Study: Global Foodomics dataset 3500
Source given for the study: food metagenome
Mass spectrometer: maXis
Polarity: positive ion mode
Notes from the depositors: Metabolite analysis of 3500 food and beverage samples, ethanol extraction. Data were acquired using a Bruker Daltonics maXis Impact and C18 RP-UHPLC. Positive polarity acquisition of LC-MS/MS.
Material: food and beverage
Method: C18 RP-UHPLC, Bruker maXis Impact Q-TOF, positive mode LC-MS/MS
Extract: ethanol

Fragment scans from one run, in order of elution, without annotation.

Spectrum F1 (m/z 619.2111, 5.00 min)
large (>10%): 393.9703, 413.9770, 415.9730, 455.9891, 475.9949, 477.9891, 540.0074, 541.0098, 558.0165
small (<10%): 289.9429, 291.9392, 329.9568, 331.9545, 333.9521, 351.9623, 353.9576, 391.9767, 457.9814

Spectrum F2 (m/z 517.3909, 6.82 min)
large (>10%): 104.1073, 184.0738
small (<10%): 86.0968, 125.0003, 185.0774, 258.1104, 337.2717, 502.3314, 517.3859

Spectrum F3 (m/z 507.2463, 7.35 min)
large (>10%): 124.9381, 170.9800, 461.2037, 507.2469
small (<10%): 227.0066, 325.2134, 462.2083, 479.2174, 505.3167

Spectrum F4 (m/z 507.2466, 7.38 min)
large (>10%): 124.9389, 170.9799, 227.0062, 505.3197, 507.2472
small (<10%): 325.2129, 461.2039, 462.2081

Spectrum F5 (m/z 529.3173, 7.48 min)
large (>10%): 529.3173

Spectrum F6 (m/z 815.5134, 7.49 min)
large (>10%): 815.5127
small (<10%): 815.4108

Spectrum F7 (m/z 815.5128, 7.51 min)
large (>10%): 815.5125
small (<10%): 133.0858

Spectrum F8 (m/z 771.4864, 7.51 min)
large (>10%): 771.4870
small (<10%): 769.4716

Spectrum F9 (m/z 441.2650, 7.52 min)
large (>10%): 441.2658
small (<10%): 155.0096, 438.2589, 438.7535

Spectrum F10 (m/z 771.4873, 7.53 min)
large (>10%): 771.4859

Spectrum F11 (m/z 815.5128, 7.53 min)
large (>10%): 815.5135
small (<10%): 815.3757

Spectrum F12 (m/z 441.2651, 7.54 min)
large (>10%): 441.2647
small (<10%): 121.0667, 155.0707, 218.0765, 246.1075, 247.2052, 271.1541, 287.1490, 419.2253, 435.2197, 438.2478, 438.7581

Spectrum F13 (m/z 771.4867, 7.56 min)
large (>10%): 771.4866

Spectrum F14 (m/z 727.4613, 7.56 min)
large (>10%): 727.4606
small (<10%): 599.5032

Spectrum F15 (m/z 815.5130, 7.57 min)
large (>10%): 815.5125
small (<10%): 815.3983

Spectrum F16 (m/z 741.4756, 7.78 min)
large (>10%): 599.5036, 600.5106, 741.4750
small (<10%): 337.2763, 601.5115

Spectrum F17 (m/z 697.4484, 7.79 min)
large (>10%): 697.4480
small (<10%): 573.4855, 574.4913

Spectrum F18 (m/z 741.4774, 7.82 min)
large (>10%): 599.5073, 600.5079, 601.5145, 741.4767
small (<10%): 306.2744

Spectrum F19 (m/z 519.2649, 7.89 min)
large (>10%): 519.2652
small (<10%): 433.1647

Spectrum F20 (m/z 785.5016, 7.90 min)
large (>10%): 184.0741, 785.5062
small (<10%): 185.0788, 362.2249, 782.5757, 783.5727

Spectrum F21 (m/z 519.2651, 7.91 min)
large (>10%): 519.2642
small (<10%): 433.1568

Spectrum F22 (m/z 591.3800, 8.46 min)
large (>10%): 148.9981, 465.3717, 466.3782, 588.5518, 589.3694, 589.4266, 591.3784
small (<10%): 483.3901, 484.3834, 587.5496

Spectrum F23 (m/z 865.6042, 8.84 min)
large (>10%): 865.6043
small (<10%): 802.5269

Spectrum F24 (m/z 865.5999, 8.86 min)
large (>10%): 865.5998
small (<10%): 620.4743, 743.4699

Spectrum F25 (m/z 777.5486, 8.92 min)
large (>10%): 184.0744, 777.5490
small (<10%): 125.0002, 146.9840, 185.0796

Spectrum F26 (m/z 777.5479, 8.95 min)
large (>10%): 184.0743, 777.5494
small (<10%): 124.9974, 185.0787, 719.4617

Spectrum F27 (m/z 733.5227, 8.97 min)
large (>10%): 733.5234
small (<10%): 256.8233, 589.5275

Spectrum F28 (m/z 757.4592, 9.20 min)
large (>10%): 184.0735, 277.1804, 337.2737, 426.2418, 573.4885, 613.4489
small (<10%): 120.9669, 137.0588, 231.1747, 457.2373, 575.5096, 576.5113, 614.4547, 755.4956

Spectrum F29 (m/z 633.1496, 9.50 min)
large (>10%): 633.1508
small (<10%): 299.0622, 357.0663

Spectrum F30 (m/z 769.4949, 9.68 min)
large (>10%): 184.0755, 195.0035, 575.5010, 576.5057
small (<10%): 196.0060, 325.2071, 467.2521, 489.2406, 597.4828, 598.4988, 767.4769

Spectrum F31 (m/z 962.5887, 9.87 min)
large (>10%): 962.5890
small (<10%): 681.3477, 682.3485, 683.3589, 684.3605, 736.5313, 799.5319

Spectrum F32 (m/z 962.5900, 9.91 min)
large (>10%): 683.3590, 736.5360, 962.5891
small (<10%): 347.1009, 681.3431, 682.3455, 684.3652, 737.5328, 738.5361, 799.5292

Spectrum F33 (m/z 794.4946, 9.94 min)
large (>10%): 736.5345, 737.5364, 791.4819, 792.4835
small (<10%): 184.0715, 198.9730, 333.2842, 738.5308

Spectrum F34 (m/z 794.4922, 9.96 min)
large (>10%): 736.5323, 737.5361, 738.5549, 791.4762
small (<10%): 198.9756, 792.4875

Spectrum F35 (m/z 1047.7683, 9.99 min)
large (>10%): 880.4813, 1047.7665
small (<10%): 736.5315, 760.4835, 780.5565, 781.5437, 987.6032, 988.5889

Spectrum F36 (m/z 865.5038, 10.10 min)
large (>10%): 797.5175, 798.5208, 799.5209
small (<10%): 519.2894, 520.3035, 559.2827, 800.5234, 819.4991, 820.5007

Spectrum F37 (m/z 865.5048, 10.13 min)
large (>10%): 797.5170, 798.5212, 799.5244
small (<10%): 323.1975, 519.2957, 520.2983, 559.2856, 800.5450, 819.5054

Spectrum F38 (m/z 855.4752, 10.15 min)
large (>10%): 283.0201, 519.2960, 575.5025, 797.5204, 798.5204, 799.5272
small (<10%): 597.4879

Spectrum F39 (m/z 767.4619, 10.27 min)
large (>10%): 164.0083, 195.0038, 767.4592
small (<10%): 170.9787, 323.1992, 325.2061, 465.2389, 467.2571, 487.2212, 489.2342, 575.4989, 597.4893, 603.5320, 625.5232, 626.5253, 723.4982, 764.5474, 765.5227

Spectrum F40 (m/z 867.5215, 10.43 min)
large (>10%): 799.5330, 800.5355, 801.5369, 865.6047
small (<10%): 519.2869, 521.3083, 821.5114, 822.5257

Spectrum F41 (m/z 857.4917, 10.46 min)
large (>10%): 283.0194, 799.5332, 800.5370, 801.5404
small (<10%): 265.0093, 521.3176, 522.3153, 575.5060, 745.4885

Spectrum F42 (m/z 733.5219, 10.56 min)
large (>10%): 733.5229
small (<10%): 597.4940

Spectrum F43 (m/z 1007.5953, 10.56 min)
large (>10%): 745.4769, 939.6005, 940.6043, 941.6066
small (<10%): 746.4769, 942.6050, 961.5872

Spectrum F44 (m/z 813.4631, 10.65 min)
large (>10%): 745.4750, 746.4786, 747.4823
small (<10%): 226.9576, 669.5342

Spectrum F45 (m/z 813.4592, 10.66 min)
large (>10%): 745.4742, 746.4828, 747.4780
small (<10%): 325.2134, 489.2375, 743.4510

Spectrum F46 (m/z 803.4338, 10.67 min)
large (>10%): 745.4744, 746.4786, 747.4855
small (<10%): 146.9819, 301.2111, 317.8742, 465.2342, 489.2316, 599.5055, 621.4809, 748.4896, 800.5311, 801.5359

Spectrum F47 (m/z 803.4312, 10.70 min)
large (>10%): 521.3139, 745.4764, 746.4796, 747.4844, 801.5500
small (<10%): 146.9796, 216.9218, 467.2614, 489.2339, 599.5067, 621.4838, 622.4905, 800.0095, 800.5278, 803.4323

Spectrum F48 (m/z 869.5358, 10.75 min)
large (>10%): 801.5488, 802.5519, 803.5541
small (<10%): 521.3077, 522.3051, 745.4759, 746.4814, 823.5282

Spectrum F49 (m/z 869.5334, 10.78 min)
large (>10%): 745.4711, 746.4741, 801.5481, 802.5520, 803.5551
small (<10%): 467.2584, 519.2879, 521.3080, 522.3103, 640.5013, 747.4768, 801.4431, 804.5616, 823.5342

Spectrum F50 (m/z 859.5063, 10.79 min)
large (>10%): 745.4746, 746.4705, 801.5479, 802.5535, 803.5573
small (<10%): 283.0124, 301.2091, 521.3063, 605.2415, 856.5930, 857.5803

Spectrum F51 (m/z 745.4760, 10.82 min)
large (>10%): 148.9980, 489.2349, 745.4743
small (<10%): 170.9790, 301.2119, 325.2117, 443.2502, 465.2363, 466.2415, 467.2532, 468.2597, 490.2410, 597.4882, 598.4913, 619.4719, 620.4722, 621.4814, 743.4575

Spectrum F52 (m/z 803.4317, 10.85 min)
large (>10%): 745.4761, 746.4810, 747.4833, 801.5444
small (<10%): 146.9864, 170.9816, 301.2166, 465.2388, 467.2574, 489.2391, 490.2531, 521.3055, 621.4890, 743.4695, 745.5652, 800.0364, 800.5383, 803.4389

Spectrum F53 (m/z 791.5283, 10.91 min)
large (>10%): 535.2866, 791.5286
small (<10%): 188.0410, 483.2867, 511.2842, 536.2924, 615.4870, 616.5020, 789.5438

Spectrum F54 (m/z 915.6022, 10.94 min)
large (>10%): 745.4798, 746.4804, 915.6033
small (<10%): 148.9972, 465.2251, 489.2293, 659.3569, 747.4830

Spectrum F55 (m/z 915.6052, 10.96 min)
large (>10%): 745.4776, 746.4781, 915.6060
small (<10%): 325.2137, 489.2368, 659.3607, 745.5825, 747.4809, 845.4012

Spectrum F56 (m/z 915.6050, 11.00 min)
large (>10%): 745.4761, 746.4811, 747.4913, 915.6010
small (<10%): 467.2462

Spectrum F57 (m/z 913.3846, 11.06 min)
large (>10%): 745.4770, 746.4768, 747.4840
small (<10%): 467.2474

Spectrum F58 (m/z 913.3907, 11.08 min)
large (>10%): 745.4758, 746.4780
small (<10%): 148.9969, 744.4835, 747.4851, 777.5440

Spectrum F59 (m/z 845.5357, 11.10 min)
large (>10%): 777.5491, 778.5532, 779.5598
small (<10%): 497.3160, 521.3108, 522.3094, 780.5690, 799.5253

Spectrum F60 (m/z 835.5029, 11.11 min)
large (>10%): 777.5519, 778.5525, 779.5555
small (<10%): 497.3054, 521.3047, 767.4525, 768.4494, 769.4523, 780.5489
